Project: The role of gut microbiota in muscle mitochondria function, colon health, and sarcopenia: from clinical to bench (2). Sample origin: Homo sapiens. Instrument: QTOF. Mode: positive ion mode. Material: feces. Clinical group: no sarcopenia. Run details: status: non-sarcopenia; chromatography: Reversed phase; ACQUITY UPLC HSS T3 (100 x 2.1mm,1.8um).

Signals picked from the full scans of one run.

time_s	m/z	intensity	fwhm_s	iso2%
471	447.3	4.8e2	10	-
471	159.0	3.6e2	13	-
471	621.4	2.4e2	3	-
472	281.2	1.2e3	17	-
472	351.2	6.0e2	19	-
472	81.0	4.0e2	5	-
472	414.3	2.8e2	4	-
472	373.3	5.9e2	2	-
472	545.3	4.9e2	18	-
472	499.3	3.5e2	4	-
473	304.3	1.6e3	5	-
473	124.0	7.5e2	35	-
473	251.2	6.7e2	20	-
473	352.1	6.3e2	3	-
473	351.2	6.0e2	6	-
473	335.2	6.0e2	21	-
473	309.2	5.5e2	30	-
473	328.2	5.2e2	34	-
474	311.2	4.3e2	26	-
474	477.3	3.5e2	18	-
474	282.2	2.8e2	11	-
474	263.0	6.7e2	26	-
474	143.0	5.5e2	35	-
474	159.0	3.6e2	5	-
475	257.0	1.3e3	28	-
475	517.4	6.8e2	4	-
475	293.2	6.1e2	36	-
475	517.3	6.0e2	20	-
475	513.4	5.0e2	3	-
475	81.1	3.3e2	4	-
475	89.1	3.0e2	3	-
475	130.2	4.0e2	26	-
476	209.2	1.2e3	4	-
476	101.9	1.0e3	35	-
476	205.1	8.5e2	28	-
476	321.2	6.5e2	27	-
476	163.1	5.2e2	26	-
476	346.3	2.8e2	4	-
477	453.2	6.8e2	3	-
477	241.0	3.4e2	9	-
478	119.1	9.5e2	3	-
478	108.0	4.6e2	26	-
479	367.3	9.1e2	4	-
480	462.3	8.8e2	5	-
480	81.0	3.5e2	6	-
480	515.3	2.8e2	4	-
481	332.3	3.4e2	25	-
481	181.0	1.4e3	34	-
481	228.1	6.0e2	28	-
481	449.3	4.9e2	5	-
482	475.3	5.2e2	27	-
483	158.0	5.0e2	34	-
483	529.9	4.6e2	34	-
483	241.0	2.8e2	8	-
484	423.4	1.1e3	3	-
484	441.4	1.0e3	3	-
484	459.4	5.7e2	2	-
485	159.0	2.6e2	6	-
485	350.3	1.1e3	3	-
485	390.2	5.4e2	2	-
486	119.1	6.2e2	4	-
486	453.2	5.9e2	3	-
486	281.2	1.0e3	10	-
486	432.2	1.0e3	3	-
486	457.3	3.1e2	3	-
487	349.2	1.5e3	3	-
487	295.2	5.5e2	10	-
487	409.3	5.4e2	5	-
487	339.0	4.3e2	32	-
487	435.3	2.9e2	2	-
487	277.2	1.6e3	3	-
488	140.0	1.8e3	35	-
489	339.3	6.8e2	3	-
489	341.4	6.6e2	4	-
489	425.1	6.0e2	3	-
489	316.3	3.2e2	3	-
489	462.3	1.4e3	3	-
489	420.2	1.3e3	3	-
489	343.1	5.1e2	2	-
490	501.3	6.3e2	26	-
491	549.3	3.3e2	2	-
491	159.0	2.9e2	6	-
492	419.1	6.6e2	21	-
492	487.3	6.0e2	4	-
493	105.0	7.8e2	26	-
493	319.2	1.1e3	18	-
494	297.2	1.3e3	20	-
494	353.1	8.1e2	2	-
495	314.3	7.2e2	26	-
495	279.2	7.2e2	23	-
495	418.4	6.9e2	4	-
495	475.3	5.3e2	2	-
495	457.3	3.5e2	2	-
496	437.3	3.9e2	2	-
496	500.3	1.5e3	2	-
496	889.6	1.4e3	2	-
496	497.3	9.4e2	2	-
496	473.3	6.4e2	3	-
496	516.2	5.8e2	3	-
497	521.3	5.1e2	14	-
